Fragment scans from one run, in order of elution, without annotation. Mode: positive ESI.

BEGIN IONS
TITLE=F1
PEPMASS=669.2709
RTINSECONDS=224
337.1051 100
338.1097 16
353.0991 93
354.1018 26
355.0844 4
355.1128 4
503.5297 5
609.2515 14
669.2725 47
END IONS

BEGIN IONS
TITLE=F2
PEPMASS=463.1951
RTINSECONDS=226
154.1389 8
175.0192 5
263.1154 5
289.0555 6
313.1299 6
322.1921 6
356.0255 6
370.9978 8
461.2694 7
463.1950 100
END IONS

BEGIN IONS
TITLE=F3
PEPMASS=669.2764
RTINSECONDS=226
244.1886 11
325.0532 10
337.1068 22
353.2232 10
365.1659 10
549.2187 10
612.2982 9
622.0164 12
666.2444 16
669.2700 100
END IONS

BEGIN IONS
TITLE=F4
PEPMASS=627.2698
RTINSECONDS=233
369.1916 11
382.1278 8
550.2827 8
552.0806 9
559.5966 8
587.0963 8
623.0313 12
624.0350 100
625.0225 15
627.2689 25
END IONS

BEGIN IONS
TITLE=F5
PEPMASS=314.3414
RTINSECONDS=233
105.0317 7
119.0446 6
141.1272 5
149.0571 100
150.0632 7
237.1367 7
270.0982 4
314.3414 68
END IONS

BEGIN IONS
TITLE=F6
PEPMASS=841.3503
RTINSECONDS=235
227.0519 10
429.1381 7
481.2188 8
493.1604 7
770.0553 8
781.3273 27
782.3342 9
783.3333 9
831.2534 9
841.3480 100
END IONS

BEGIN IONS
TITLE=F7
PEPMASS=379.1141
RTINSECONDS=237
110.1083 8
209.0547 8
266.1518 7
277.2229 8
287.0707 6
295.1452 6
317.1648 7
327.9982 7
333.9724 7
379.1140 100
END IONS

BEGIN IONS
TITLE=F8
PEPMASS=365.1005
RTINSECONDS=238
107.0342 62
114.0695 62
195.0516 100
208.8632 72
221.1202 72
240.0610 62
245.1156 65
257.1004 70
304.1148 65
362.7178 70
END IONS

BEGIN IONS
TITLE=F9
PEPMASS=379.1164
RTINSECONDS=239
95.0445 9
151.0385 9
153.0451 11
179.1394 12
249.1132 8
301.0460 10
325.9883 7
367.6639 12
377.2657 8
379.1168 100
END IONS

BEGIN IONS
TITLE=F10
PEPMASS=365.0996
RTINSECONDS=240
134.9816 10
162.9810 11
180.9869 53
196.9547 16
255.0619 11
279.1296 14
311.1235 11
321.0397 11
324.6963 12
365.0994 100
END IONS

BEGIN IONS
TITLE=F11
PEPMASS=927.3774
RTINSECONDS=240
131.0715 8
371.2209 6
437.1923 100
437.2415 8
438.1978 28
439.2100 12
867.3604 8
868.3829 7
869.3663 7
927.3772 95
END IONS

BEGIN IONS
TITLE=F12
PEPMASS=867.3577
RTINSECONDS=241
359.1407 7
381.1313 10
437.1970 14
453.1622 27
454.1672 14
455.2782 7
468.1749 10
579.0945 8
811.0671 8
867.3624 100
END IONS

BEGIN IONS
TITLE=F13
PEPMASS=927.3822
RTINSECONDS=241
437.1926 100
438.1994 24
439.2009 5
867.2983 4
867.3747 5
868.3635 8
927.3828 75
END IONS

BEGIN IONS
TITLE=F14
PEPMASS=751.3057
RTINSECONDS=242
125.0853 7
259.0931 7
328.2079 7
381.1304 10
393.1244 7
395.1626 9
437.1919 100
438.1979 23
626.7494 7
749.3908 12
END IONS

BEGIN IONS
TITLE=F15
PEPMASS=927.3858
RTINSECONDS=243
307.2166 8
443.4732 11
575.5949 8
669.7973 11
747.3168 13
758.8141 7
807.3528 8
867.3760 21
868.3693 14
927.3812 100
END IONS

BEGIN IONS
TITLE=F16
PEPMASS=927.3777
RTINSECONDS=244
343.1719 6
391.2255 5
440.2244 6
511.2621 5
611.1531 5
747.3242 8
867.3647 13
868.3718 9
869.3723 6
927.3860 100
END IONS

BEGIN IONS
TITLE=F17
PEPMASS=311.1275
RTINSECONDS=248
142.9373 22
166.0891 7
168.0786 7
169.0649 11
193.1192 6
197.0549 9
209.0836 8
227.0771 6
249.2256 6
311.1292 100
END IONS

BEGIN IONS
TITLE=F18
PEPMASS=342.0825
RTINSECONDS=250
105.0300 71
149.0571 100
150.0591 8
212.9848 9
238.9995 16
265.0159 25
283.0258 75
284.0275 9
340.1129 8
342.0820 25
END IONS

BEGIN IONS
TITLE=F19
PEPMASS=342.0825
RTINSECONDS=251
105.0298 86
149.0573 100
150.0612 9
163.0734 7
220.9896 9
238.9958 14
265.0146 23
283.0253 74
284.0270 10
342.0831 19
END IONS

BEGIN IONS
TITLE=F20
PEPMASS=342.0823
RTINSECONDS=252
105.0292 72
149.0581 100
238.9978 18
265.0152 21
266.0122 8
267.0146 9
283.0250 86
284.0295 9
340.1136 10
342.0846 23
END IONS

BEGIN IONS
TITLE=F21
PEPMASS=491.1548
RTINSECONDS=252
334.0960 100
335.0992 12
475.1089 5
END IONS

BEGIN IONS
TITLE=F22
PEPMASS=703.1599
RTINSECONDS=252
149.0604 10
337.1121 10
371.0808 9
389.0429 33
391.0534 10
407.0561 100
408.0583 42
409.0512 68
701.3666 10
703.1623 10
END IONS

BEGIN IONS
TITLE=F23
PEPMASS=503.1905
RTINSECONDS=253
105.0305 7
149.0577 100
150.0582 10
193.0852 12
194.0862 5
293.1026 15
334.0963 6
338.1161 5
500.2485 5
501.2831 6
END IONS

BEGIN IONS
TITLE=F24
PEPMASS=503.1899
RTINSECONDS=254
149.0568 100
150.0589 19
193.0860 27
293.0992 9
337.1285 10
501.3495 10
END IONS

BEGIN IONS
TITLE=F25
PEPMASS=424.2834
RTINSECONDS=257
193.1574 7
252.2648 14
268.1190 9
269.0973 8
270.2753 24
359.8589 11
380.1823 8
390.0773 8
406.2706 16
424.2785 100
END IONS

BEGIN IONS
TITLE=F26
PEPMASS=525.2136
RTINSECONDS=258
201.1196 6
244.1058 5
261.1028 9
313.1416 6
339.3001 8
390.3055 6
390.6775 5
471.2233 6
521.2833 6
525.2070 100
END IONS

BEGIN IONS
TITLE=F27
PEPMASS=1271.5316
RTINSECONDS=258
153.0111 5
244.1151 6
363.1258 5
425.3335 6
488.1607 6
574.3698 6
1165.3734 6
1211.5087 8
1221.8517 6
1271.5356 100
END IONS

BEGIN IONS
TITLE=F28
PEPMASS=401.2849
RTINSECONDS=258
149.0582 7
211.0637 6
230.0833 6
357.0072 6
367.9988 10
376.9959 13
399.0734 8
399.2271 10
399.3136 8
401.2873 100
END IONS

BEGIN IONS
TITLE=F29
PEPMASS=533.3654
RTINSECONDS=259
109.0976 5
247.1687 6
359.1856 6
381.7972 6
432.0721 6
456.7733 5
467.2036 5
531.3628 18
531.4091 6
533.3655 100
END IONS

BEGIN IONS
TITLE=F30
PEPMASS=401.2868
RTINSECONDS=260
115.9565 2
117.9912 2
173.1289 2
292.1458 2
301.1710 2
330.2064 2
355.9915 2
372.0923 2
399.3573 2
401.2876 100
END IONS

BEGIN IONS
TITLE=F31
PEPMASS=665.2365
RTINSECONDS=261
337.1044 62
338.1070 16
351.1198 100
352.1238 15
663.4246 6
END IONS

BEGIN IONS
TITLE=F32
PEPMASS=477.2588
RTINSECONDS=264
176.9923 14
195.0022 19
251.0255 15
308.3036 11
354.0280 11
385.2047 14
387.1480 11
405.1681 9
475.2738 11
477.2598 100
END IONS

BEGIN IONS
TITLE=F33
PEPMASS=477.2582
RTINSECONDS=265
136.1150 7
149.0608 10
176.9923 19
195.0045 10
251.0350 10
308.2966 9
345.2502 8
405.1613 19
475.2831 14
477.2607 100
END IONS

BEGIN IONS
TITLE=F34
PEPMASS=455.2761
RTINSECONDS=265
149.0577 12
155.0083 99
173.0193 41
229.0462 100
230.0535 20
283.2649 10
313.2846 11
381.2415 28
453.2927 49
455.2753 77
END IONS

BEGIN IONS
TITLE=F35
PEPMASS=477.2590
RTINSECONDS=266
291.1186 13
339.2920 22
370.1512 10
387.1394 19
388.1553 13
405.1654 23
406.1718 18
456.3483 15
475.2633 12
477.2598 100
END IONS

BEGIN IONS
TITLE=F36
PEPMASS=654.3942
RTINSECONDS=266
221.1332 5
337.1043 100
338.1050 24
654.3846 12
END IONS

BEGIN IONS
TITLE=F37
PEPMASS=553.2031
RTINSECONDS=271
89.0542 4
149.0578 8
193.0871 4
333.0990 5
535.8657 3
550.3257 3
551.3138 16
551.5685 6
551.6556 5
553.2042 100
END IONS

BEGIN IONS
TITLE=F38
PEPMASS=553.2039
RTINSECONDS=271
89.0546 2
133.0842 2
333.0961 6
355.2259 2
389.3099 2
431.1668 2
551.3209 23
551.5726 3
551.6531 8
553.2047 100
END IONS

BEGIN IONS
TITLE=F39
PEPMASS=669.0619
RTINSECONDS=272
121.0611 5
133.0817 8
177.1098 8
232.1345 5
365.1404 4
451.2451 4
666.7146 4
667.0552 16
667.4062 11
669.0587 100
END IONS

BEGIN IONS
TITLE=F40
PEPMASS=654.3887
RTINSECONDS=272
133.0830 6
146.0915 6
188.1022 6
247.2059 7
337.1022 6
647.3876 6
652.0451 15
652.3918 22
652.7256 16
654.3884 100
END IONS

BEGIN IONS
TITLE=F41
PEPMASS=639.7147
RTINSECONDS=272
89.0555 5
133.0809 4
177.1106 5
221.1270 3
365.1345 4
632.0546 5
637.3676 12
637.7128 14
638.0478 11
639.7092 100
END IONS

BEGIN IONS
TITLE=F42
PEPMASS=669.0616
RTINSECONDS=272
133.0846 5
166.0865 4
177.1094 5
199.1216 5
254.1439 6
661.3721 5
666.7187 13
667.0690 12
667.3984 8
669.0596 100
END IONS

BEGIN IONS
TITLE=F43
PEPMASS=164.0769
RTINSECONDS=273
105.0299 100
106.0341 9
164.0775 36
END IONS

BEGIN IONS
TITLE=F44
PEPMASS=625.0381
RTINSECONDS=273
622.0286 100
623.0318 24
625.0351 15
END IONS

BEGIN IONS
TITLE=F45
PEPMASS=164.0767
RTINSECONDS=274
105.0297 100
106.0338 12
164.0768 33
END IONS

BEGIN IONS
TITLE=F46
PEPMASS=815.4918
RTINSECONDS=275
89.0549 2
133.0828 5
177.1106 5
199.1238 1
221.1368 2
291.2326 2
812.4804 5
813.0084 10
813.5083 9
815.4886 100
END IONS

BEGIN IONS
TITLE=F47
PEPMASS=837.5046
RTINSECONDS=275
87.0415 2
133.0836 5
144.0749 2
177.1114 3
247.2057 2
291.2263 2
834.4902 5
835.0222 15
835.5248 10
837.5013 100
END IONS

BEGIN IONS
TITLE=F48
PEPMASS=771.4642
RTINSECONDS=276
89.0554 3
133.0830 6
177.1103 5
221.1393 3
265.1641 2
427.1034 2
768.4503 5
768.9802 11
769.4786 8
771.4606 100
END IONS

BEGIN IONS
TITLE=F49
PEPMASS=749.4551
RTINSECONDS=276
89.0559 4
133.0830 6
177.1096 5
221.1369 3
243.1535 2
291.2300 3
746.4401 5
746.9648 11
747.4689 7
749.4485 100
END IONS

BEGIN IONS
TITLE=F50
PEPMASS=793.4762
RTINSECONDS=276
89.0552 2
133.0841 4
177.1107 3
221.1391 3
365.1371 2
455.2231 4
790.4638 3
790.9843 8
791.4949 9
793.4735 100
END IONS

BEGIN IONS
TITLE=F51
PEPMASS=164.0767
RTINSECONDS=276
105.0301 100
106.0337 11
164.0773 37
END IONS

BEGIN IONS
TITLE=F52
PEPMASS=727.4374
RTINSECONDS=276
89.0558 3
133.0831 5
177.1100 4
221.1380 2
265.1635 2
291.2301 2
724.4259 3
724.9543 11
725.4542 8
727.4336 100
END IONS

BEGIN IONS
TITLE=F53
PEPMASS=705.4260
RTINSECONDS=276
365.1354 100
366.1388 20
705.4213 36
END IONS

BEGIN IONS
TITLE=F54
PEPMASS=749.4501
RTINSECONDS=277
89.0552 2
133.0831 5
177.1122 3
199.1243 1
221.1390 2
291.2332 2
746.4323 3
746.9702 11
747.4686 7
749.4470 100
END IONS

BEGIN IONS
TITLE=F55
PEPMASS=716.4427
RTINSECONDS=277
89.0552 52
133.0827 81
177.1099 59
188.1026 46
232.1275 40
291.2290 39
713.4086 100
713.9128 36
714.4138 44
716.4390 64
END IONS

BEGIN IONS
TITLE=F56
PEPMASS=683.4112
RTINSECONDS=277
89.0547 2
133.0826 5
177.1118 3
221.1365 2
291.2316 2
365.1360 2
680.4019 2
680.9296 10
681.4315 7
683.4089 100
END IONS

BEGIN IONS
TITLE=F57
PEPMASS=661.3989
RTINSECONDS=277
89.0548 2
133.0829 4
177.1104 4
221.1372 2
247.2057 2
365.1369 3
658.3882 2
658.9117 5
659.4164 4
661.3946 100
END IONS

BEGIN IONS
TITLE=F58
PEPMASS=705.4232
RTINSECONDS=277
89.0552 2
133.0824 3
177.1107 3
221.1377 2
365.1359 21
366.1390 5
702.4139 2
702.9390 8
703.4457 7
705.4211 100
END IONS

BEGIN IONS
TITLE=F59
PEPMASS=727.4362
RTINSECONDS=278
89.0546 1
133.0821 5
177.1103 3
221.1392 2
265.1661 1
291.2328 2
724.4262 1
724.9574 7
725.4554 6
727.4340 100
END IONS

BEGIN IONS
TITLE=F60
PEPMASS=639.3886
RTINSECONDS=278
89.0551 2
133.0830 4
177.1109 5
221.1359 2
247.2048 2
291.2307 2
636.3764 3
636.8999 4
637.4039 4
639.3817 100
END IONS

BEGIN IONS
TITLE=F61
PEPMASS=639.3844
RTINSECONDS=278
89.0557 2
133.0834 5
177.1101 3
199.1260 2
221.1382 2
291.2319 2
636.3745 2
636.9011 6
637.4059 5
639.3832 100
END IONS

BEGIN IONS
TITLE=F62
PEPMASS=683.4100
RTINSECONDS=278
133.0828 3
177.1112 2
221.1363 2
291.2340 2
365.1363 2
366.1383 2
680.3937 4
680.9282 6
681.4297 7
683.4084 100
END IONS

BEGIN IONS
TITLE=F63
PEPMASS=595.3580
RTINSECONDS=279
89.0559 3
133.0832 4
177.1099 3
199.1244 1
221.1364 1
291.2323 1
592.3461 3
592.8732 4
593.3793 3
595.3561 100
END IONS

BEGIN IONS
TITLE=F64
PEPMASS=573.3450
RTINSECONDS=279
89.0552 2
133.0835 5
165.0864 2
177.1105 3
199.1246 2
291.2311 2
570.3326 3
570.8464 3
571.3592 3
573.3430 100
END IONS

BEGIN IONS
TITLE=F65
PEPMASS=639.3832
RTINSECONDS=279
89.0543 2
124.0769 2
133.0835 6
177.1100 2
221.1365 2
291.2307 2
636.3671 2
636.9037 3
637.4056 4
639.3821 100
END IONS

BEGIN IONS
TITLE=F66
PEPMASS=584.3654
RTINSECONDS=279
89.0557 67
133.0830 97
166.0889 51
177.1108 55
188.1044 36
210.1162 41
291.2283 42
495.2570 37
581.3342 100
581.8291 61
END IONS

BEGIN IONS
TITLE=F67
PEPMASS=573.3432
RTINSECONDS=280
89.0551 3
133.0838 3
177.1089 2
291.2289 1
570.3369 3
570.6631 2
570.8646 4
571.0037 3
571.3483 4
573.3436 100
END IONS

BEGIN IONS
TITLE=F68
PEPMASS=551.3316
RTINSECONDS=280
89.0552 3
133.0834 5
177.1106 3
221.1373 1
243.1517 1
291.2308 2
548.3211 3
548.8268 3
549.3465 2
551.3302 100
END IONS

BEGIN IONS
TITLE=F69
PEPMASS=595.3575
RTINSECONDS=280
89.0545 2
133.0823 4
155.0987 2
166.0897 1
177.1079 1
291.2329 1
592.3465 2
592.8667 4
593.3792 3
595.3566 100
END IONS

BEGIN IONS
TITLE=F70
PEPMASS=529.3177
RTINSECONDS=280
89.0566 4
121.0611 3
133.0844 5
155.0999 2
177.1101 4
199.1247 2
526.3088 3
526.8117 3
527.3245 3
529.3170 100
END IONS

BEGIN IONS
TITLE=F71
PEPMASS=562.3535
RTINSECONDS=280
133.0826 82
166.0876 49
188.1000 41
210.1137 37
232.1276 40
407.1964 37
559.3199 100
559.8205 41
560.3192 46
562.3571 43
END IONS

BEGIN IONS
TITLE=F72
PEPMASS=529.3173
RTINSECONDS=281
89.0561 2
133.0808 2
518.3229 2
526.3067 2
526.6382 2
526.8139 2
526.8322 2
526.9767 3
527.3143 3
529.3170 100
END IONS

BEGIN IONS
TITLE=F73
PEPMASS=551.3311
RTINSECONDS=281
89.0544 1
133.0836 4
144.0714 1
177.1093 3
221.1404 2
540.3325 2
548.3206 4
548.8173 2
549.3325 3
551.3303 100
END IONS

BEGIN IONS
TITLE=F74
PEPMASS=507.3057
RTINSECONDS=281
89.0563 2
121.0633 2
133.0826 3
177.1116 2
188.1031 2
291.2320 2
339.2869 2
504.2940 2
504.7954 4
507.3045 100
END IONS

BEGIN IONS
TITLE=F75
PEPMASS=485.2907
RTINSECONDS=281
89.0565 3
121.0670 2
127.1459 2
133.0818 6
155.0979 2
177.1081 3
199.1260 3
482.2838 5
482.7950 4
485.2896 100
END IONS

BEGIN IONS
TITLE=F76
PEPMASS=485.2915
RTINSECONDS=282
89.0547 4
121.0590 2
133.0842 4
147.0801 1
166.0862 2
177.1130 2
411.2238 2
482.2790 5
482.7878 6
485.2910 100
END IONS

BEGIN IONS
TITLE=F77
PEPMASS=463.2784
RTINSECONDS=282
89.0560 2
121.0624 3
133.0818 2
165.0891 2
177.1059 3
199.1164 2
460.2662 5
460.7798 6
461.2708 3
463.2777 100
END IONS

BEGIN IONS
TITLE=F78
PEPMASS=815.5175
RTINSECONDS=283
221.1255 1
384.7796 1
411.2126 1
505.1674 1
811.5511 1
811.9781 1
812.3699 1
812.5153 1
813.4968 1
815.5107 100
END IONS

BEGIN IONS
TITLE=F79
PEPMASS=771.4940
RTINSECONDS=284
135.0777 1
353.1889 1
386.2109 1
475.2975 1
624.6817 1
767.4829 1
768.4399 1
768.4846 1
769.3503 4
771.4863 100
END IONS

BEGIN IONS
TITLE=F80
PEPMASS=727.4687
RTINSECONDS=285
331.1974 1
351.1693 1
369.1754 1
429.3111 1
498.2404 1
641.3550 1
709.4792 1
723.9385 1
724.9467 1
727.4592 100
END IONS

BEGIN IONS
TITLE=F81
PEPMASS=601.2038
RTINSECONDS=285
89.0548 4
177.1117 4
233.0767 4
341.3119 2
381.0971 7
479.1823 1
598.3941 3
599.3727 1
599.4250 1
601.2032 100
END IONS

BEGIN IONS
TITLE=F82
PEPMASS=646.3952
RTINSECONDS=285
89.0563 5
133.0793 6
144.0765 6
177.1126 6
319.2220 6
337.1047 17
643.4290 11
643.8849 6
644.4006 5
646.3887 100
END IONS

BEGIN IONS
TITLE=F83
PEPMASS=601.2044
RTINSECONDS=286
233.0772 2
247.2419 3
265.2520 9
266.2591 3
283.2625 44
284.2661 8
381.0941 5
479.1705 3
601.2042 100
END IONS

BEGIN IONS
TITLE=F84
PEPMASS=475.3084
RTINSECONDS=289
89.0556 4
133.0817 6
146.0859 1
177.1087 6
472.1844 2
472.2989 4
472.8004 3
473.2853 2
473.3441 3
475.3059 100
END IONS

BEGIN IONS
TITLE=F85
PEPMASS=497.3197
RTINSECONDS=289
98.9793 2
133.0861 3
155.0072 12
173.0217 4
177.1096 3
229.0486 5
247.0612 2
495.3066 5
495.3420 2
497.3188 100
END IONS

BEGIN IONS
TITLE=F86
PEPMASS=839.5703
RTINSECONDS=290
221.1424 1
491.7945 1
835.5959 1
835.6328 1
836.6353 1
837.5726 2
838.0179 1
839.5688 100
END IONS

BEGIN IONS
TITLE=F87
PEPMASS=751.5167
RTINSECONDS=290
730.5263 1
747.5593 1
749.5071 1
751.5184 100
END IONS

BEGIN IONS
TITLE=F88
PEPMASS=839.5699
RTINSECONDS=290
835.6082 2
837.5557 3
839.5698 100
END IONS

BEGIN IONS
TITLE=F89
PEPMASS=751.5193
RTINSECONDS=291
749.4995 1
751.5176 100
END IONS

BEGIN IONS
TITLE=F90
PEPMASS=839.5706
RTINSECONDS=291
835.6185 1
836.6321 1
837.5570 2
839.5691 100
END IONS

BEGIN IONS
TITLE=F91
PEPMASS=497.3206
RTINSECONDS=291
89.0570 2
133.0819 4
155.0080 11
173.0194 5
177.1085 3
229.0441 5
486.3245 2
494.3094 2
494.8156 2
497.3203 100
END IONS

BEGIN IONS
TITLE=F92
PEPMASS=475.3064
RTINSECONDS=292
89.0560 4
102.0636 1
133.0831 4
155.1009 1
177.1110 1
188.0977 1
373.2093 2
472.3004 3
472.7981 2
475.3065 100
END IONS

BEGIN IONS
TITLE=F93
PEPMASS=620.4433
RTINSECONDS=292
321.2404 31
322.2434 6
455.9888 2
475.9924 1
477.9884 2
540.0076 9
558.0201 2
617.4143 1
620.4429 100
END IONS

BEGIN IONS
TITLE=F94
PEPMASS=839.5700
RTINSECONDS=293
835.6207 1
836.6244 1
837.5512 1
839.5703 100
END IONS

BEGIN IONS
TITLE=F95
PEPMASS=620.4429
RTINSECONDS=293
321.2381 17
322.2408 3
477.9844 3
540.0040 6
558.0173 2
620.4429 100
END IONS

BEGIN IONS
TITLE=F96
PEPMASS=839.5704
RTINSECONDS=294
835.6147 1
836.6204 1
839.5703 100
END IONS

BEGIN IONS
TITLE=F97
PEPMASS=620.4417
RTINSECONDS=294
321.2397 5
540.0054 7
558.0214 2
620.4428 100
END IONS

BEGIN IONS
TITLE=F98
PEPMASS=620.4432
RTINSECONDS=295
475.9906 2
477.9913 2
540.0063 5
558.0187 2
620.4425 100
END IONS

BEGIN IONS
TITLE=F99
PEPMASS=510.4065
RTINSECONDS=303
85.0965 13
89.0555 45
133.0832 100
177.1098 63
183.2092 19
221.1387 20
271.2604 17
327.2014 59
328.2025 9
510.4111 27
END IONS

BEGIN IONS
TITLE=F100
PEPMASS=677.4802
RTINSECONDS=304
121.0629 2
331.2878 2
337.1041 12
338.1586 2
365.1349 10
366.1457 3
493.3520 2
673.5033 3
674.5262 3
677.4808 100
END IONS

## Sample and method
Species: Homo sapiens
Acquired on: maXis
Run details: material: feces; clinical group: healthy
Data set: DrugMetabolism
Tags: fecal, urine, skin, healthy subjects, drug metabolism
